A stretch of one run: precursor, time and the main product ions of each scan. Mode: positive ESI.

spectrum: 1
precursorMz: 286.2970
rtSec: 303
moz: [95.087, 120.922, 221.195, 238.253, 239.258, 249.186, 250.255, 268.262, 269.265, 270.261]
intensity: [9, 6, 10, 20, 10, 7, 8, 100, 20, 7]

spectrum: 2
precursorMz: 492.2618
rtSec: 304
moz: [105.034, 117.091, 149.060, 150.065, 193.085, 194.088, 207.060, 265.105, 303.126, 341.102]
intensity: [32, 55, 100, 14, 52, 10, 10, 14, 9, 47]

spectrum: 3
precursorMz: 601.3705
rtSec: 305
moz: [171.104, 227.126, 261.110, 365.135, 366.139, 397.222, 413.214, 583.310, 584.312, 585.318]
intensity: [16, 30, 24, 100, 16, 22, 56, 79, 25, 16]

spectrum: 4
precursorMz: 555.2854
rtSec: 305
moz: [119.087, 121.099, 131.086, 141.093, 227.125, 245.141, 259.100, 371.247, 495.237, 553.326]
intensity: [61, 68, 100, 49, 70, 71, 49, 56, 93, 64]

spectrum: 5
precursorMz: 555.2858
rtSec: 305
moz: [93.072, 105.071, 131.084, 177.084, 227.122, 234.157, 435.196, 547.355, 553.302, 553.335]
intensity: [63, 78, 100, 67, 67, 65, 60, 76, 94, 76]

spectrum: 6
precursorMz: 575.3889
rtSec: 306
moz: [227.128, 245.139, 261.112, 337.104, 369.226, 387.238, 415.232, 539.320, 557.331, 558.335]
intensity: [34, 42, 37, 79, 100, 92, 94, 56, 81, 35]

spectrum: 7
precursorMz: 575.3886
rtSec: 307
moz: [227.127, 245.139, 369.227, 370.232, 387.238, 388.241, 415.232, 539.321, 557.331, 558.333]
intensity: [73, 22, 50, 18, 100, 32, 73, 52, 73, 31]

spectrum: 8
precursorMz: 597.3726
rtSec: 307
moz: [132.048, 153.030, 225.109, 227.131, 375.118, 416.241, 418.237, 431.766, 559.330, 595.348]
intensity: [20, 18, 26, 22, 18, 22, 23, 18, 25, 100]

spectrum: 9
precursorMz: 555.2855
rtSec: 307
moz: [109.105, 117.070, 131.085, 145.101, 227.130, 295.193, 338.101, 369.235, 537.341, 553.324]
intensity: [51, 43, 50, 100, 57, 51, 68, 44, 68, 44]

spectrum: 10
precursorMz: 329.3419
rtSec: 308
moz: [105.032, 149.059, 155.108, 215.081, 268.263, 269.265, 277.217, 279.233, 295.225, 327.336]
intensity: [7, 45, 7, 7, 100, 15, 7, 9, 12, 8]

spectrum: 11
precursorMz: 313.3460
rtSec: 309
moz: [105.033, 119.084, 149.060, 150.061, 229.112, 261.228, 268.266, 277.216, 294.280, 296.229]
intensity: [42, 13, 100, 11, 9, 12, 53, 11, 19, 11]

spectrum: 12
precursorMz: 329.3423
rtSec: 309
moz: [105.034, 127.113, 133.106, 139.113, 149.059, 234.141, 268.263, 269.267, 286.291, 291.200]
intensity: [24, 8, 8, 8, 51, 9, 100, 12, 9, 12]

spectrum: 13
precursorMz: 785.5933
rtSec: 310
moz: [119.085, 211.206, 268.264, 269.268, 270.267, 371.326, 372.328, 373.333, 437.197, 783.382]
intensity: [3, 3, 100, 15, 2, 77, 17, 3, 2, 3]

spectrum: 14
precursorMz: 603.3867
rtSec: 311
moz: [125.097, 227.128, 397.222, 398.223, 415.232, 416.236, 567.317, 568.319, 585.328, 586.330]
intensity: [13, 54, 48, 10, 100, 24, 42, 17, 47, 12]

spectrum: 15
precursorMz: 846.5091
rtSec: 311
moz: [103.036, 107.085, 119.085, 135.080, 288.254, 415.212, 416.214, 432.239, 437.192, 842.349]
intensity: [9, 11, 50, 25, 11, 95, 28, 31, 100, 11]

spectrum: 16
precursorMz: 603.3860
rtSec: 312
moz: [125.097, 227.128, 365.136, 397.223, 398.225, 415.232, 416.236, 567.317, 568.318, 585.328]
intensity: [15, 52, 15, 46, 12, 100, 22, 32, 11, 42]

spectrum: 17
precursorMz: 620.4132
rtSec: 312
moz: [125.097, 227.128, 397.220, 415.231, 416.237, 567.315, 585.325, 586.332, 587.327, 603.343]
intensity: [18, 27, 28, 100, 30, 28, 44, 13, 11, 14]

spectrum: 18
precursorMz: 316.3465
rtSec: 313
moz: [105.034, 106.086, 113.103, 125.092, 137.099, 149.060, 149.133, 150.060, 272.113, 279.231]
intensity: [23, 9, 6, 9, 7, 100, 6, 26, 6, 8]

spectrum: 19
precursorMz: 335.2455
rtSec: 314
moz: [105.033, 149.058, 150.062, 196.103, 215.122, 236.098, 283.124, 319.227, 324.140, 333.207]
intensity: [100, 80, 85, 56, 56, 52, 56, 80, 59, 59]

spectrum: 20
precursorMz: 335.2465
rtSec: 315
moz: [105.032, 129.067, 130.997, 149.059, 150.061, 151.070, 227.187, 280.238, 317.236, 333.158]
intensity: [85, 57, 55, 92, 92, 70, 55, 100, 57, 60]

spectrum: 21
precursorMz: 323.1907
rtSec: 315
moz: [133.064, 151.074, 161.058, 176.081, 185.090, 253.123, 259.165, 260.167, 321.110, 321.203]
intensity: [6, 9, 6, 7, 6, 6, 9, 6, 100, 22]

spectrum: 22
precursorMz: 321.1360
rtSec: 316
moz: [97.966, 102.048, 110.098, 133.037, 176.082, 177.143, 257.115, 259.169, 273.147, 277.075]
intensity: [57, 59, 57, 55, 100, 57, 55, 89, 61, 73]

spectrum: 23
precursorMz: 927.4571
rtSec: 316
moz: [131.085, 143.082, 207.124, 305.190, 508.240, 567.250, 627.275, 747.320, 923.012, 924.034]
intensity: [61, 65, 57, 65, 57, 65, 65, 92, 100, 65]

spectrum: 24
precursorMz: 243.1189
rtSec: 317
moz: [105.070, 106.037, 123.120, 125.094, 135.117, 139.998, 163.073, 190.097, 223.165, 227.202]
intensity: [51, 67, 53, 51, 53, 56, 100, 58, 60, 56]

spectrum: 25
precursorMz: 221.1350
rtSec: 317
moz: [105.033, 106.039, 132.972, 137.087, 141.073, 160.995, 163.076, 164.075, 177.164, 194.189]
intensity: [100, 9, 5, 5, 5, 4, 55, 21, 5, 5]

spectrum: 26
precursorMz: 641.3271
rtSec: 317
moz: [91.055, 105.068, 119.086, 132.088, 149.063, 158.112, 199.147, 200.153, 638.353, 639.331]
intensity: [86, 49, 45, 44, 48, 42, 100, 40, 42, 57]

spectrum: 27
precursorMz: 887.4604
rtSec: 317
moz: [223.144, 455.190, 471.279, 554.238, 584.127, 607.611, 615.359, 867.424, 883.352, 883.446]
intensity: [82, 64, 67, 69, 67, 69, 67, 100, 72, 100]

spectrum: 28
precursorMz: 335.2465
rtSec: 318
moz: [105.033, 106.034, 123.984, 124.088, 149.060, 150.060, 290.138, 290.182, 302.206, 333.208]
intensity: [81, 87, 46, 50, 100, 80, 46, 44, 44, 85]

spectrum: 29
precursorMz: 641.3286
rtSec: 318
moz: [105.074, 129.079, 143.085, 145.101, 157.102, 199.153, 282.279, 337.106, 368.177, 639.348]
intensity: [61, 48, 52, 60, 63, 57, 51, 100, 45, 45]

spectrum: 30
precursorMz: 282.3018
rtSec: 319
moz: [105.068, 111.120, 163.076, 167.140, 182.126, 205.193, 243.098, 252.268, 264.271, 265.269]
intensity: [29, 23, 43, 25, 24, 22, 26, 100, 51, 34]

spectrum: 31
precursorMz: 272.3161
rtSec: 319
moz: [95.087, 109.063, 114.999, 145.102, 216.176, 217.193, 230.085, 235.216, 237.082, 237.188]
intensity: [56, 51, 49, 56, 51, 56, 51, 56, 54, 100]

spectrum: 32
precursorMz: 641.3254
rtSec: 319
moz: [105.067, 129.072, 130.077, 171.117, 213.059, 283.278, 300.290, 638.365, 639.307, 639.358]
intensity: [100, 71, 96, 73, 71, 82, 78, 69, 84, 78]

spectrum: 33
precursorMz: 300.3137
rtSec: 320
moz: [105.031, 105.070, 184.206, 243.095, 252.266, 264.273, 281.213, 282.279, 283.283, 284.283]
intensity: [6, 5, 4, 6, 16, 5, 11, 100, 29, 7]

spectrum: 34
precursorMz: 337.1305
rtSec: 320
moz: [119.082, 135.079, 139.113, 152.098, 166.008, 195.096, 281.190, 313.205, 314.717, 335.220]
intensity: [10, 11, 11, 11, 11, 21, 11, 11, 13, 100]

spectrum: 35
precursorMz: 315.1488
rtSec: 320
moz: [105.034, 141.129, 149.060, 150.062, 153.126, 177.093, 277.217, 279.231, 299.263, 313.314]
intensity: [31, 5, 100, 12, 6, 5, 5, 5, 5, 6]

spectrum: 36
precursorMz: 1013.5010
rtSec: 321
moz: [91.054, 129.070, 183.112, 331.202, 391.229, 533.247, 653.296, 773.332, 833.350, 1009.496]
intensity: [58, 80, 52, 58, 66, 79, 100, 73, 52, 58]

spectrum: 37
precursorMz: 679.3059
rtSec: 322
moz: [149.059, 337.104, 338.111, 360.757, 363.208, 365.136, 366.141, 462.028, 521.735, 658.362]
intensity: [5, 33, 18, 4, 4, 100, 21, 4, 4, 4]

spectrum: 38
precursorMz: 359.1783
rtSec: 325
moz: [105.033, 106.036, 149.060, 150.063, 163.075, 164.081, 343.246]
intensity: [35, 4, 100, 8, 25, 3, 2]

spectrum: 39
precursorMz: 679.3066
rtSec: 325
moz: [337.105, 338.107, 339.107, 343.260, 365.135, 365.188, 366.137, 367.131, 677.430, 679.305]
intensity: [62, 11, 3, 3, 100, 4, 25, 6, 3, 4]

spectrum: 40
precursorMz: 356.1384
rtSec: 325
moz: [105.033, 121.106, 149.060, 163.073, 205.162, 285.066, 312.133, 319.233, 323.248, 335.222]
intensity: [14, 3, 100, 5, 3, 3, 3, 3, 3, 3]

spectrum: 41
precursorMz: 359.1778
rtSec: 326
moz: [105.033, 106.038, 145.104, 149.059, 150.065, 163.075, 164.080, 213.117, 303.216, 316.178]
intensity: [45, 7, 5, 66, 8, 100, 9, 3, 3, 4]

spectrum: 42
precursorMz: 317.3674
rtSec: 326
moz: [105.033, 106.037, 141.960, 149.060, 150.063, 151.063, 179.142, 279.238, 281.248]
intensity: [27, 4, 3, 100, 17, 2, 2, 2, 2]

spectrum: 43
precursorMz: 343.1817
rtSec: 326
moz: [105.033, 106.038, 132.984, 134.151, 149.059, 163.075, 164.076, 165.080, 169.128, 283.024]
intensity: [49, 10, 4, 4, 15, 100, 15, 4, 4, 6]

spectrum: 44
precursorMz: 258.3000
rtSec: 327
moz: [105.033, 106.037, 125.096, 137.092, 143.105, 153.089, 163.075, 164.079, 166.055, 240.269]
intensity: [19, 12, 32, 13, 15, 14, 100, 21, 12, 52]

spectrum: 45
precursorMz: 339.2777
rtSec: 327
moz: [105.032, 163.075, 337.104, 337.239]
intensity: [3, 3, 100, 2]

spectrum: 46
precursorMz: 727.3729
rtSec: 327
moz: [109.102, 111.080, 141.074, 145.102, 169.102, 183.116, 225.164, 337.102, 411.236, 412.238]
intensity: [28, 27, 26, 32, 25, 32, 50, 28, 100, 25]

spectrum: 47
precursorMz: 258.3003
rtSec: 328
moz: [105.035, 109.101, 163.075, 164.078, 171.105, 189.115, 229.109, 239.144, 240.270, 241.275]
intensity: [40, 43, 100, 28, 50, 49, 24, 32, 96, 25]

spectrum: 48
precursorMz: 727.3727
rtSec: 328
moz: [117.068, 132.091, 143.085, 145.105, 155.087, 163.114, 169.101, 225.165, 646.306, 725.431]
intensity: [87, 65, 85, 67, 95, 65, 100, 91, 65, 73]

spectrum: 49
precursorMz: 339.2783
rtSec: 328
moz: [163.073, 212.085, 337.105, 337.236]
intensity: [4, 4, 100, 3]

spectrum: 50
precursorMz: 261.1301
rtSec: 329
moz: [93.066, 121.103, 169.000, 188.084, 205.196, 211.082, 239.073, 243.216, 258.285, 259.281]
intensity: [13, 11, 12, 12, 12, 14, 14, 17, 12, 100]

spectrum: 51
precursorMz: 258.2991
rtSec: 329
moz: [105.039, 106.039, 123.111, 163.075, 164.077, 185.096, 202.137, 223.120, 240.231, 240.267]
intensity: [31, 31, 28, 100, 32, 22, 25, 23, 30, 25]

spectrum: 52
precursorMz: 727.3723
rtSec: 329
moz: [143.085, 189.127, 225.169, 229.103, 337.101, 416.239, 557.726, 670.410, 691.399, 724.372]
intensity: [39, 37, 61, 37, 100, 42, 38, 56, 38, 54]

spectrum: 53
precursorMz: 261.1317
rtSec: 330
moz: [115.053, 137.099, 147.113, 207.106, 225.127, 227.165, 242.126, 243.155, 259.090, 259.283]
intensity: [30, 31, 31, 34, 35, 34, 32, 45, 39, 100]

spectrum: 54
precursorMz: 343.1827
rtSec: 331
moz: [105.032, 106.039, 121.099, 163.075, 164.079, 183.147, 226.109, 227.133, 282.278, 327.251]
intensity: [46, 5, 4, 100, 20, 4, 4, 4, 4, 7]

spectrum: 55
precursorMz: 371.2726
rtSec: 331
moz: [107.087, 109.101, 125.095, 127.112, 153.093, 171.104, 189.111, 227.064, 227.126, 317.204]
intensity: [28, 29, 100, 63, 33, 60, 78, 32, 59, 27]

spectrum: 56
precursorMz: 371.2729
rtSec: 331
moz: [125.096, 127.112, 171.102, 189.114, 190.114, 202.013, 227.129, 228.131, 291.195, 351.123]
intensity: [100, 93, 86, 47, 21, 17, 51, 35, 19, 18]

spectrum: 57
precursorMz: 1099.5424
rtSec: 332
moz: [417.246, 619.289, 679.305, 739.329, 799.348, 859.371, 919.383, 920.397, 979.402, 980.416]
intensity: [33, 35, 48, 50, 71, 45, 100, 41, 39, 37]

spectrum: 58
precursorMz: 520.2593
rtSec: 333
moz: [105.035, 124.998, 149.060, 150.063, 184.071, 193.086, 194.089, 293.101, 337.127, 447.258]
intensity: [23, 9, 100, 8, 13, 17, 8, 56, 23, 8]

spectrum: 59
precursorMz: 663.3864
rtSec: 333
moz: [209.119, 227.125, 249.112, 337.104, 340.132, 349.203, 620.242, 624.331, 625.397, 649.440]
intensity: [50, 59, 41, 100, 45, 59, 40, 49, 51, 45]

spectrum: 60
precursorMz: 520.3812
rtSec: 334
moz: [98.985, 105.034, 124.999, 143.109, 149.058, 163.074, 184.072, 193.085, 293.099, 517.323]
intensity: [9, 9, 19, 10, 12, 24, 100, 13, 14, 9]

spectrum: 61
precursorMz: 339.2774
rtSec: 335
moz: [105.030, 141.958, 163.080, 192.018, 205.159, 301.177, 320.250, 337.106, 337.234, 337.277]
intensity: [5, 3, 5, 3, 3, 4, 3, 100, 7, 7]

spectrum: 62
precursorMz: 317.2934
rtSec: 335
moz: [105.033, 109.103, 149.060, 150.062, 155.145, 253.255, 263.241, 281.246, 297.299, 299.259]
intensity: [42, 13, 100, 26, 11, 17, 18, 11, 10, 14]

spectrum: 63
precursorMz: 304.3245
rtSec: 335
moz: [91.055, 109.030, 141.071, 171.098, 212.237, 222.103, 240.101, 264.105, 289.182, 298.158]
intensity: [55, 60, 55, 69, 64, 60, 74, 57, 100, 60]

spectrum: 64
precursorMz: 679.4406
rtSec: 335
moz: [95.087, 263.234, 264.241, 337.105, 337.270, 338.109, 355.282, 365.136, 366.139, 367.236]
intensity: [7, 14, 7, 62, 9, 12, 16, 100, 29, 6]

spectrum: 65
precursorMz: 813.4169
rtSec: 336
moz: [95.085, 131.085, 143.086, 168.088, 209.131, 210.140, 251.179, 312.199, 453.230, 454.236]
intensity: [49, 85, 55, 55, 62, 55, 100, 51, 56, 53]

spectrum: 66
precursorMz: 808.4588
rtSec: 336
moz: [91.056, 107.092, 141.071, 251.181, 311.205, 371.223, 431.240, 731.350, 732.354, 733.362]
intensity: [26, 25, 47, 41, 46, 34, 65, 97, 100, 31]

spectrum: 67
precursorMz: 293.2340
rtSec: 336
moz: [95.049, 125.097, 133.108, 151.112, 223.134, 237.113, 247.167, 247.206, 275.202, 276.200]
intensity: [100, 85, 50, 88, 87, 54, 73, 85, 92, 56]

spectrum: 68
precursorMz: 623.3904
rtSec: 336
moz: [227.125, 337.103, 338.108, 365.141, 366.138, 523.726, 591.346, 607.353, 615.986, 621.356]
intensity: [87, 100, 72, 61, 81, 54, 63, 74, 57, 70]

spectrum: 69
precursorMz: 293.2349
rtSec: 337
moz: [95.048, 133.099, 137.092, 141.089, 151.112, 177.129, 257.187, 275.202, 277.216, 291.192]
intensity: [10, 12, 14, 12, 100, 21, 18, 30, 36, 26]

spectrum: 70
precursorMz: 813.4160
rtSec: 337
moz: [105.072, 117.070, 131.088, 167.084, 181.099, 182.105, 223.152, 251.179, 311.204, 733.367]
intensity: [71, 56, 75, 56, 67, 100, 92, 66, 61, 64]

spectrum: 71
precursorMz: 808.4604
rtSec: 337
moz: [143.086, 145.106, 195.121, 251.180, 311.198, 371.225, 491.263, 551.292, 672.341, 731.347]
intensity: [25, 22, 25, 25, 25, 27, 26, 23, 26, 100]

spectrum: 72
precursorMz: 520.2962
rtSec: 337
moz: [105.034, 117.091, 163.075, 164.077, 207.067, 221.116, 239.129, 369.131, 503.229, 517.316]
intensity: [38, 23, 100, 14, 14, 35, 16, 13, 12, 12]

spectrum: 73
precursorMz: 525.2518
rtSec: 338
moz: [107.085, 123.081, 147.031, 163.073, 164.098, 199.171, 200.170, 409.125, 456.761, 509.381]
intensity: [12, 12, 9, 9, 8, 100, 11, 9, 9, 11]

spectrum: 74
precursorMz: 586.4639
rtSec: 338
moz: [199.169, 200.172, 239.163, 243.201, 245.143, 410.332, 569.385, 570.396, 571.387, 572.377]
intensity: [100, 28, 10, 9, 10, 13, 41, 19, 14, 10]

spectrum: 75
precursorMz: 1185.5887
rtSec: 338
moz: [503.285, 645.307, 765.337, 885.406, 1005.440, 1006.441, 1065.449, 1066.448, 1126.461, 1182.556]
intensity: [87, 65, 73, 66, 100, 80, 96, 94, 68, 77]

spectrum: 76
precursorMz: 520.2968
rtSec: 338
moz: [104.108, 105.033, 117.090, 124.998, 163.075, 164.081, 184.074, 207.056, 221.115, 502.333]
intensity: [28, 36, 38, 19, 100, 15, 35, 12, 12, 24]

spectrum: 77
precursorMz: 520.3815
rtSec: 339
moz: [104.107, 105.034, 117.090, 124.999, 163.075, 164.080, 184.073, 221.116, 323.151, 502.330]
intensity: [32, 15, 24, 28, 68, 8, 100, 22, 8, 27]

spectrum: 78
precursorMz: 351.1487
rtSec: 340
moz: [179.154, 193.082, 223.132, 241.193, 253.158, 309.173, 342.218, 349.167, 349.193, 349.243]
intensity: [81, 81, 81, 84, 77, 74, 84, 100, 84, 100]

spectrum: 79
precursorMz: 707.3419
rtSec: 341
moz: [123.081, 127.896, 195.146, 229.196, 243.113, 365.135, 366.138, 505.367, 669.393, 705.459]
intensity: [9, 8, 8, 8, 8, 100, 31, 11, 11, 11]

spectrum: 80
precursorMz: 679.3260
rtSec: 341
moz: [253.164, 337.105, 338.108, 351.125, 352.121, 365.135, 366.139, 367.145, 664.350, 676.439]
intensity: [6, 45, 24, 31, 6, 100, 22, 7, 6, 8]

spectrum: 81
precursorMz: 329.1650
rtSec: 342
moz: [91.055, 105.033, 105.074, 119.048, 149.059, 150.063, 163.076, 164.077, 293.213, 295.226]
intensity: [11, 34, 10, 37, 100, 11, 65, 10, 8, 13]

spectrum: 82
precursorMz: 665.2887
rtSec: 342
moz: [189.108, 215.136, 337.104, 338.108, 347.234, 351.120, 352.121, 353.125, 379.141, 663.352]
intensity: [6, 9, 40, 20, 8, 100, 39, 9, 7, 8]

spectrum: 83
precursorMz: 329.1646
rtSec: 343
moz: [91.053, 105.034, 119.049, 149.060, 150.060, 163.076, 164.080, 227.094, 249.156, 249.189]
intensity: [21, 31, 54, 100, 9, 79, 16, 5, 6, 5]

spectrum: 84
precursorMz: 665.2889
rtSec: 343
moz: [121.103, 334.208, 337.103, 338.107, 339.114, 351.120, 352.125, 353.128, 395.243, 663.329]
intensity: [6, 5, 75, 21, 4, 100, 18, 5, 6, 8]

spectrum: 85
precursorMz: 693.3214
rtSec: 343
moz: [107.087, 209.070, 226.193, 351.120, 352.123, 363.253, 365.137, 366.142, 655.388, 691.453]
intensity: [6, 6, 6, 84, 31, 7, 100, 28, 7, 9]

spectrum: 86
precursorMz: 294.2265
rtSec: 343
moz: [95.047, 105.070, 106.091, 112.037, 117.072, 219.218, 275.200, 277.213, 284.179, 292.191]
intensity: [50, 100, 52, 67, 50, 54, 61, 54, 54, 70]

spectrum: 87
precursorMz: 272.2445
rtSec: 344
moz: [90.055, 91.058, 95.086, 109.102, 123.118, 165.163, 183.175, 184.176, 221.055, 254.209]
intensity: [64, 6, 38, 33, 10, 14, 100, 14, 5, 16]

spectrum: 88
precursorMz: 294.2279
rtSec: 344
moz: [105.073, 112.037, 145.105, 151.124, 209.165, 219.173, 223.168, 275.202, 277.215, 292.196]
intensity: [35, 33, 38, 35, 33, 67, 42, 48, 100, 46]

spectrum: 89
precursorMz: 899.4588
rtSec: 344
moz: [105.074, 117.069, 209.133, 337.211, 338.224, 398.250, 539.257, 599.285, 818.388, 897.449]
intensity: [63, 82, 92, 100, 62, 59, 82, 86, 66, 59]

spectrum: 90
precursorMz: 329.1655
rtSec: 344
moz: [105.033, 119.048, 127.114, 149.060, 161.068, 163.075, 163.162, 236.064, 293.214, 323.703]
intensity: [37, 19, 12, 100, 8, 23, 9, 8, 13, 8]

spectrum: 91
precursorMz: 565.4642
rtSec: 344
moz: [95.101, 294.204, 295.159, 295.205, 296.215, 297.210, 337.109, 527.313, 563.277, 563.353]
intensity: [6, 100, 9, 21, 6, 8, 8, 6, 7, 9]

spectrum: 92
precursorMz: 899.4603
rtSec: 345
moz: [119.084, 207.118, 210.140, 277.197, 296.298, 337.219, 539.254, 599.283, 818.406, 897.366]
intensity: [73, 74, 65, 89, 77, 100, 94, 65, 74, 68]

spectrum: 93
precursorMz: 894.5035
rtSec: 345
moz: [105.069, 131.086, 167.089, 207.117, 223.152, 278.185, 517.276, 577.307, 817.390, 818.391]
intensity: [27, 38, 29, 27, 30, 26, 28, 30, 100, 65]

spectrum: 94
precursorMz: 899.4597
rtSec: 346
moz: [95.091, 105.068, 117.069, 165.067, 193.103, 338.217, 397.234, 539.275, 659.306, 896.434]
intensity: [77, 68, 77, 68, 80, 93, 100, 87, 72, 63]

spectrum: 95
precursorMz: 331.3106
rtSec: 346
moz: [105.033, 149.059, 150.061, 179.032, 201.180, 209.059, 239.240, 240.237, 288.130, 313.283]
intensity: [25, 100, 13, 4, 4, 5, 6, 6, 4, 5]

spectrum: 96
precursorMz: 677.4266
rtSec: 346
moz: [197.134, 337.108, 338.113, 365.136, 366.138, 367.144, 641.399, 642.418, 658.445, 675.417]
intensity: [6, 34, 11, 100, 40, 7, 7, 6, 6, 6]

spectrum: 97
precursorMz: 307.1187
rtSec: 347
moz: [106.038, 109.103, 153.090, 163.076, 165.089, 177.125, 245.192, 263.200, 291.196, 292.200]
intensity: [9, 10, 14, 38, 19, 9, 19, 17, 100, 12]

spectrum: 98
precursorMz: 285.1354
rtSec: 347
moz: [105.033, 123.114, 125.097, 163.075, 164.077, 223.114, 226.893, 233.185, 235.208, 251.199]
intensity: [55, 4, 5, 100, 9, 4, 4, 6, 5, 11]

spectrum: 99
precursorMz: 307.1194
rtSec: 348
moz: [105.034, 153.091, 163.075, 164.080, 165.089, 171.099, 177.123, 263.202, 291.197, 292.198]
intensity: [24, 13, 100, 16, 10, 9, 6, 11, 65, 11]

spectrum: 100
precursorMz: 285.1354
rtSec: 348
moz: [105.033, 106.036, 115.057, 135.046, 163.075, 164.077, 165.082, 189.048, 247.242, 251.201]
intensity: [35, 4, 2, 3, 100, 12, 4, 3, 4, 3]

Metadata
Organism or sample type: Homo sapiens
Instrument: maXis
Material: skin swab
Title: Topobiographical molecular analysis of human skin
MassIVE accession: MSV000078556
